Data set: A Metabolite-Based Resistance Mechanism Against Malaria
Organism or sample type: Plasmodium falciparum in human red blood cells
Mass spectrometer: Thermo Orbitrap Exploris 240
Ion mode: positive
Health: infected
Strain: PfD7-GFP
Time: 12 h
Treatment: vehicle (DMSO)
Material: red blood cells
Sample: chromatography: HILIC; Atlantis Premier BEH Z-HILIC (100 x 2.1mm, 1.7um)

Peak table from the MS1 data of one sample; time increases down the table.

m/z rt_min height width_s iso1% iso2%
336.310 12.33 6.0e4 104 - -
306.129 12.35 2.5e5 6 - -
890.999 12.35 1.8e5 8 - -
841.611 12.35 1.4e5 6 - -
300.201 12.35 1.3e5 249 - -
796.894 12.35 1.3e5 10 - -
759.550 12.35 1.0e5 4 - -
757.100 12.35 9.9e4 8 - -
298.150 12.35 9.8e4 15 - -
247.093 12.35 9.3e4 7 - -
889.763 12.35 9.3e4 7 - -
720.035 12.35 7.6e4 10 55 39
841.556 12.36 1.8e5 7 - -
136.061 12.36 1.5e5 227 - -
234.087 12.36 8.2e4 10 - -
194.117 12.38 3.6e5 7 - -
253.081 12.38 1.1e5 8 - -
205.154 12.38 9.7e4 8 - -
263.052 12.38 8.4e4 17 - -
605.326 12.38 5.6e4 12 - -
522.202 12.39 1.4e5 7 - -
799.368 12.39 6.7e4 9 - -
278.080 12.44 4.6e5 7 9 -
494.811 12.44 1.0e5 26 - -
621.855 12.44 9.6e4 12 65 -
841.779 12.44 6.3e4 4 - -
794.841 12.44 5.9e4 4 - -
893.176 12.46 6.2e4 9 - -
194.117 12.50 3.2e5 6 - -
240.180 12.50 1.4e5 41 - -
891.059 12.50 1.4e5 5 - -
303.883 12.50 6.4e4 32 - -
274.103 12.58 1.1e5 7 - -
757.501 12.58 6.9e4 18 - -
194.117 12.60 3.2e5 8 - -
74.097 12.60 2.2e5 14 8 -
840.998 12.61 5.8e4 7 - -
844.440 12.63 6.4e4 18 - -
840.442 12.67 6.7e4 9 - -
842.443 12.67 5.6e4 20 - -
276.118 12.69 2.1e5 7 14 -
796.208 12.69 6.0e4 6 - -
191.066 12.71 1.1e5 13 - -
725.902 12.71 6.1e4 26 65 -
891.177 12.72 6.4e4 10 60 -
759.250 12.72 5.8e4 12 - -
799.049 12.72 5.7e4 3 - -
841.667 12.74 1.6e5 13 - -
103.123 12.74 6.8e4 36 - -
757.601 12.74 5.8e4 10 - -
171.149 12.78 2.7e5 359 13 -
799.157 12.78 8.2e4 6 - -
757.050 12.78 7.7e4 8 52 -
725.400 12.78 7.2e4 25 - -
213.090 12.80 1.1e5 8 - -
796.262 12.80 6.0e4 11 - -
891.000 12.81 1.6e5 9 - -
263.087 12.81 6.6e4 9 - -
243.157 12.83 1.2e5 9 24 -
757.151 12.83 7.0e4 19 - -
219.134 12.89 8.0e4 7 - -
799.369 12.89 7.9e4 6 - -
614.346 12.91 1.9e5 27 129 -
374.301 12.91 9.6e4 26 - -
721.336 12.92 7.0e4 10 - -
194.117 12.94 4.2e5 23 - -
841.000 12.94 1.2e5 4 - -
799.316 12.94 6.5e4 22 - -
846.610 12.95 7.7e4 5 - -
498.255 12.95 6.6e4 6 - -
840.386 12.95 5.7e4 4 - -
314.091 12.97 1.9e5 6 - -
298.096 12.97 1.3e5 8 - -
852.138 12.97 1.0e5 11 - -
843.832 12.98 7.3e4 7 - -
799.423 12.98 7.2e4 6 - -
255.046 12.98 6.7e4 8 - -
312.075 12.98 6.5e4 5 - -
495.101 13.00 1.7e5 6 - -
324.058 13.00 1.2e5 20 - -
260.053 13.00 1.0e5 6 - -
840.499 13.00 8.1e4 9 - -
721.239 13.00 8.0e4 6 - -
348.070 13.00 6.7e4 38 - -
890.352 13.00 5.9e4 9 - -
221.076 13.00 5.9e4 7 - -
896.586 13.01 1.1e5 18 - -
615.015 13.01 1.1e5 23 - -
218.984 13.01 1.1e5 50 - -
799.210 13.01 1.0e5 17 - -
393.338 13.01 7.0e4 50 - -
839.107 13.01 6.4e4 10 - -
461.271 13.01 6.4e4 6 - -
70.065 13.03 3.6e5 9 - -
757.451 13.03 2.3e5 8 - -
256.175 13.03 1.3e5 246 - -
344.065 13.03 9.9e4 8 - -
97.076 13.03 8.3e4 159 - -
843.443 13.03 8.0e4 8 - -
305.303 13.05 1.8e5 358 - -
896.763 13.05 9.3e4 13 - -
843.777 13.05 5.7e4 10 - -
175.113 13.06 3.9e5 7 - -
846.720 13.06 2.0e5 12 - -
896.469 13.06 1.7e5 12 - -
843.610 13.06 1.1e5 9 - -
647.230 13.06 1.1e5 6 - -
796.788 13.06 9.9e4 5 - -
846.609 13.06 8.2e4 24 79 -
851.971 13.06 8.1e4 18 110 -
796.314 13.06 7.7e4 6 - -
890.469 13.08 3.2e5 4 - -
112.087 13.08 2.1e5 10 - -
757.250 13.08 1.9e5 16 - -
857.468 13.08 1.4e5 6 - -
857.568 13.08 1.3e5 7 - -
797.421 13.08 1.2e5 6 - -
802.156 13.08 1.1e5 10 - -
843.500 13.08 1.0e5 14 - -
896.293 13.08 8.9e4 10 - -
795.420 13.08 7.6e4 8 - -
182.136 13.08 6.9e4 6 - -
547.132 13.08 6.6e4 6 - -
848.829 13.08 5.9e4 7 - -
70.065 13.09 5.3e5 7 - -
130.097 13.09 5.0e5 8 - -
158.092 13.09 4.4e5 6 - -
841.055 13.09 3.7e5 4 - -
797.369 13.09 2.4e5 6 - -
180.135 13.09 2.3e5 7 - -
757.502 13.09 2.3e5 6 - -
157.108 13.09 2.2e5 6 - -
757.402 13.09 1.9e5 6 - -
213.074 13.09 1.3e5 10 - -
757.049 13.09 1.3e5 10 109 -
721.430 13.09 1.2e5 11 - -
759.401 13.09 1.0e5 14 - -
846.665 13.09 9.9e4 8 90 -
621.318 13.09 9.5e4 5 - -
545.183 13.09 9.1e4 6 - -
888.293 13.09 8.3e4 6 - -
759.551 13.09 8.3e4 8 - -
799.474 13.09 7.8e4 15 - -
261.130 13.09 6.7e4 10 - -
168.065 13.09 6.6e4 48 - -
329.015 13.09 6.5e4 6 - -
273.138 13.09 6.4e4 53 - -
847.053 13.09 6.1e4 14 - -
524.968 13.09 5.9e4 10 - -
799.106 13.09 5.9e4 13 - -
116.070 13.11 5.0e5 9 - -
197.100 13.11 3.5e5 11 - -
841.667 13.11 2.8e5 5 - -
757.301 13.11 2.4e5 6 - -
129.113 13.11 2.3e5 10 - -
896.526 13.11 2.3e5 5 - -
447.207 13.11 2.2e5 7 - -
797.317 13.11 2.1e5 6 - -
852.473 13.11 1.7e5 7 - -
896.410 13.11 1.5e5 10 - -
567.165 13.11 1.2e5 8 - -
779.699 13.11 1.2e5 8 - -
840.443 13.11 1.1e5 7 - -
779.608 13.11 1.1e5 8 - -
846.831 13.11 9.9e4 14 90 -
355.250 13.11 9.6e4 6 - -
892.997 13.11 9.4e4 5 - -
469.188 13.11 8.4e4 6 - -
371.212 13.11 8.4e4 6 - -
857.368 13.11 7.9e4 6 - -
840.555 13.11 7.2e4 14 - -
850.391 13.11 6.6e4 11 - -
246.181 13.11 6.2e4 6 - -
523.165 13.11 6.1e4 10 - -
892.173 13.11 6.1e4 6 - -
175.125 13.12 3.6e5 6 - -
295.077 13.12 3.2e5 10 - -
175.128 13.12 1.5e5 6 - -
889.823 13.12 1.4e5 5 - -
114.055 13.12 1.2e5 186 - -
188.175 13.12 1.2e5 9 - -
145.108 13.12 1.1e5 10 - -
837.940 13.12 9.2e4 5 - -
891.117 13.12 9.0e4 14 - -
799.579 13.12 8.4e4 7 - -
840.275 13.12 7.9e4 5 - -
416.213 13.12 7.0e4 11 - -
604.972 13.12 6.0e4 13 - -
127.098 13.14 3.4e5 14 - -
896.705 13.14 2.3e5 5 - -
891.059 13.14 1.7e5 7 - -
846.775 13.14 1.6e5 9 - -
375.223 13.14 1.2e5 6 - -
857.666 13.14 7.6e4 7 - -
188.115 13.14 6.0e4 7 - -
730.548 13.14 5.7e4 6 - -
798.105 13.15 9.9e4 6 - -
797.527 13.15 8.8e4 9 - -
510.158 13.15 6.4e4 8 - -
890.352 13.15 6.1e4 7 - -
